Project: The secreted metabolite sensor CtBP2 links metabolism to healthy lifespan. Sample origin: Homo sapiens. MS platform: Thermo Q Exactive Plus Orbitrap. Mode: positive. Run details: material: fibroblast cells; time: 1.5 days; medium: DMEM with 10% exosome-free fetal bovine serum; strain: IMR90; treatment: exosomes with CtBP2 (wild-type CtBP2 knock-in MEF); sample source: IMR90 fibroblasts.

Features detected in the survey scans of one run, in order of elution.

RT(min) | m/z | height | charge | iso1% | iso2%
5.14 | 214.191 | 1.9e4 | 1 | 14 | -
5.14 | 128.118 | 1.5e4 | - | - | -
5.14 | 384.358 | 1.3e4 | - | - | -
5.15 | 204.134 | 1.0e5 | 1 | 8 | 6
5.15 | 216.632 | 1.8e4 | - | - | -
5.15 | 102.571 | 1.3e4 | - | - | -
5.18 | 111.011 | 1.6e4 | - | - | -
5.18 | 195.621 | 1.5e4 | - | - | -
5.18 | 215.128 | 1.8e4 | - | - | -
5.18 | 88.076 | 1.5e4 | - | - | -
5.18 | 201.102 | 1.2e4 | - | - | -
5.19 | 132.958 | 1.7e4 | - | - | -
5.19 | 245.222 | 1.2e4 | - | - | -
5.20 | 709.096 | 4.5e4 | - | - | -
5.20 | 205.143 | 1.4e4 | - | - | -
5.21 | 107.053 | 1.6e4 | - | - | -
5.22 | 65.060 | 1.2e5 | - | - | -
5.22 | 132.077 | 3.4e4 | - | - | -
5.22 | 271.238 | 1.9e4 | - | - | -
5.23 | 200.103 | 1.4e4 | - | - | -
5.24 | 667.086 | 2.7e4 | - | - | -
5.24 | 113.060 | 1.2e4 | - | - | -
5.25 | 232.140 | 5.6e4 | 1 | 8 | -
5.26 | 167.013 | 4.2e4 | - | - | -
5.27 | 157.086 | 1.3e4 | 1 | 10 | -
5.28 | 114.060 | 1.3e5 | - | - | -
5.28 | 227.114 | 7.1e4 | 1 | 8 | -
5.28 | 168.979 | 4.3e4 | - | - | -
5.28 | 76.076 | 4.1e4 | - | - | -
5.28 | 697.097 | 2.8e4 | - | - | -
5.28 | 114.562 | 1.5e4 | - | - | -
5.29 | 72.081 | 4.5e4 | - | - | -
5.29 | 693.101 | 1.4e4 | - | - | -
5.32 | 124.096 | 1.1e5 | - | - | -
5.32 | 229.154 | 1.4e4 | - | - | -
5.33 | 218.150 | 1.3e5 | 1 | 10 | -
5.33 | 109.579 | 9.7e4 | - | - | -
5.33 | 116.070 | 7.2e4 | 1 | 16 | -
5.33 | 90.055 | 1.5e4 | - | - | -
5.34 | 252.163 | 1.4e5 | 2 | 24 | -
5.34 | 244.165 | 3.3e4 | - | - | -
5.34 | 300.645 | 3.2e4 | - | - | -
5.34 | 168.444 | 2.1e4 | 3 | 33 | -
5.34 | 156.042 | 1.8e4 | - | - | -
5.35 | 118.086 | 1.1e5 | - | - | -
5.35 | 134.100 | 7.4e4 | 1 | 14 | -
5.35 | 215.128 | 1.6e4 | - | - | -
5.36 | 227.114 | 9.5e4 | - | - | -
5.36 | 130.086 | 4.3e4 | - | - | -
5.36 | 246.156 | 3.3e4 | - | - | -
5.36 | 114.060 | 1.6e4 | - | - | -
5.37 | 279.202 | 2.3e4 | - | - | -
5.37 | 221.186 | 8.3e4 | - | - | -
5.37 | 151.222 | 4.1e4 | - | - | -
5.37 | 149.002 | 2.2e4 | - | - | -
5.38 | 129.102 | 9.2e4 | - | - | -
5.38 | 143.168 | 4.3e4 | - | - | -
5.38 | 74.060 | 3.4e4 | - | - | -
5.38 | 74.023 | 1.6e4 | - | - | -
5.39 | 113.107 | 7.6e4 | 1 | 8 | -
5.39 | 149.128 | 6.9e4 | - | - | -
5.39 | 102.128 | 6.0e4 | - | - | -
5.39 | 117.138 | 4.8e4 | - | - | -
5.39 | 768.132 | 3.3e4 | - | - | -
5.39 | 100.112 | 2.8e4 | - | - | -
5.39 | 131.154 | 1.2e4 | - | - | -
5.40 | 133.133 | 9.1e4 | - | - | -
5.40 | 147.149 | 4.9e4 | - | - | -
5.40 | 116.107 | 3.6e4 | - | - | -
5.40 | 161.128 | 3.3e4 | - | - | -
5.40 | 264.191 | 1.5e4 | - | - | -
5.40 | 118.122 | 1.4e4 | - | - | -
5.41 | 122.586 | 5.6e4 | - | - | -
5.41 | 272.171 | 1.2e4 | - | - | -
5.43 | 90.091 | 8.0e4 | - | - | -
5.43 | 246.156 | 3.8e4 | - | - | -
5.43 | 117.576 | 3.2e4 | - | - | -
5.43 | 123.581 | 3.0e4 | - | - | -
5.43 | 156.042 | 1.6e4 | - | - | -
5.44 | 234.145 | 1.0e5 | 1 | 10 | 2
5.44 | 73.065 | 4.8e4 | - | - | -
5.44 | 231.613 | 1.8e4 | 2 | 15 | -
5.47 | 644.010 | 2.3e4 | 1 | 13 | -
5.48 | 74.096 | 1.4e5 | 1 | 5 | -
5.49 | 141.091 | 1.3e4 | - | - | -
5.49 | 218.138 | 1.2e4 | - | - | -
5.50 | 265.194 | 5.9e4 | - | - | -
5.50 | 243.109 | 5.3e4 | 1 | 12 | -
5.51 | 136.589 | 3.9e4 | - | - | -
5.51 | 131.081 | 1.7e4 | - | - | -
5.52 | 69.113 | 4.1e4 | - | - | -
5.52 | 261.155 | 3.6e4 | - | - | -
5.52 | 667.086 | 2.6e4 | - | - | -
5.54 | 262.151 | 4.5e4 | 1 | 11 | -
5.54 | 168.979 | 3.7e4 | - | - | -
5.54 | 131.579 | 2.6e4 | - | - | -
5.54 | 85.026 | 1.4e4 | - | - | -
5.54 | 113.060 | 1.2e4 | - | - | -
5.56 | 161.128 | 6.5e4 | - | - | -
5.56 | 175.123 | 9.0e4 | - | - | -
